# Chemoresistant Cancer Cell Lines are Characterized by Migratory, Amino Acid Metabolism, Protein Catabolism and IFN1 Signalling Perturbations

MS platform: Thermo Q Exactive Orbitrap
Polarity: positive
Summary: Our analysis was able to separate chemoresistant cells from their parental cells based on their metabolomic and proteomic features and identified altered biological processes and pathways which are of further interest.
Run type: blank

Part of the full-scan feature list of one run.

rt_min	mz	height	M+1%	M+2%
26.68	317.0409	7.3e4	-	-
26.70	99.9549	1.2e5	-	-
26.71	376.3421	1.0e5	-	-
26.71	158.1175	8.4e4	-	-
26.71	144.1021	7.1e4	-	-
26.73	145.0016	2.0e5	-	-
26.73	164.0919	1.5e5	-	-
26.73	162.9132	9.5e4	-	-
26.73	475.3249	8.8e4	-	-
26.73	143.0705	7.0e4	-	-
26.74	218.9496	7.5e4	-	-
26.76	89.1074	1.9e5	-	-
26.78	146.9683	1.3e5	-	-
26.78	145.0295	1.2e5	-	-
26.79	212.0145	2.6e5	-	-
26.81	158.0815	9.5e4	-	-
26.81	256.1542	8.5e4	-	-
26.81	200.1277	7.0e4	-	-
26.82	97.9581	2.2e5	-	-
26.84	300.2644	1.0e5	-	-
26.85	236.0731	1.0e5	-	-
26.87	423.2745	1.3e5	-	-
26.87	212.1468	1.0e5	-	-
26.87	107.0704	7.4e4	-	-
26.89	423.1831	9.9e4	-	-
26.89	285.2275	7.5e4	-	-
26.89	600.4054	7.4e4	-	-
26.89	168.1467	7.2e4	-	-
26.89	157.0284	7.1e4	-	-
26.90	202.9218	1.4e5	-	-
26.90	652.4108	7.9e4	-	-
26.92	88.0756	2.7e5	-	-
26.92	218.9847	7.5e4	-	-
26.93	250.0511	2.1e5	-	-
26.97	235.0804	1.6e5	-	-
26.97	227.1522	1.3e5	-	-
26.98	317.1723	5.0e5	-	-
26.98	203.0531	9.8e4	-	-
27.00	161.0963	1.0e6	12	-
27.00	104.0707	9.8e5	-	-
27.00	196.9543	9.8e5	-	-
27.00	183.0654	7.8e5	-	-
27.00	165.0548	7.4e5	-	-
27.00	167.1430	6.0e5	-	-
27.00	299.8313	5.8e5	-	-
27.00	221.1169	4.4e5	-	-
27.00	166.0863	3.0e5	-	-
27.00	139.0503	2.7e5	-	-
27.00	218.1753	2.5e5	-	-
27.00	156.0769	2.3e5	-	-
27.00	213.1483	2.0e5	-	-
27.00	166.0501	1.9e5	-	-
27.00	171.8704	1.9e5	-	-
27.00	159.1128	1.8e5	-	-
27.00	336.1805	1.7e5	-	-
27.00	278.8138	1.5e5	-	-
27.00	139.9242	1.4e5	-	-
27.00	311.1850	1.1e5	-	-
27.01	500.7132	1.1e6	-	-
27.01	298.8474	1.1e6	-	-
27.01	506.7077	1.1e6	-	-
27.01	325.8486	1.0e6	-	-
27.01	328.8416	1.0e6	-	-
27.01	283.8176	9.9e5	-	-
27.01	593.6418	9.7e5	-	-
27.01	312.2168	9.2e5	22	-
27.01	591.6435	9.0e5	-	-
27.01	281.8198	8.0e5	-	-
27.01	301.8297	8.0e5	-	-
27.01	323.8506	8.0e5	-	-
27.01	214.8949	7.4e5	-	-
27.01	389.7785	7.0e5	-	-
27.01	302.8439	5.9e5	-	-
27.01	391.7762	5.7e5	-	-
27.01	89.9399	5.6e5	-	-
27.01	191.9990	5.6e5	-	-
27.01	295.1900	5.4e5	-	-
27.01	277.1793	5.0e5	-	-
27.01	327.8465	4.9e5	-	-
27.01	285.8158	4.6e5	-	-
27.01	387.7795	4.4e5	-	-
27.01	191.8791	4.2e5	-	-
27.01	106.9667	4.1e5	-	-
27.01	372.7510	3.9e5	-	-
27.01	478.7110	3.8e5	-	-
27.01	589.6453	3.6e5	-	-
27.01	226.1799	3.6e5	-	-
27.01	480.7089	3.4e5	-	-
27.01	303.8280	3.4e5	-	-
27.01	238.9153	3.4e5	-	-
27.01	296.2216	2.9e5	-	-
27.01	370.7532	2.7e5	-	-
27.01	283.2265	2.7e5	-	-
27.01	302.2321	2.5e5	-	-
27.01	374.7495	2.5e5	-	-
27.01	182.0814	2.4e5	-	-
27.01	244.1904	2.4e5	-	-
27.01	107.9507	2.2e5	-	-
27.01	265.1791	2.1e5	-	-
27.01	90.0551	2.1e5	-	-
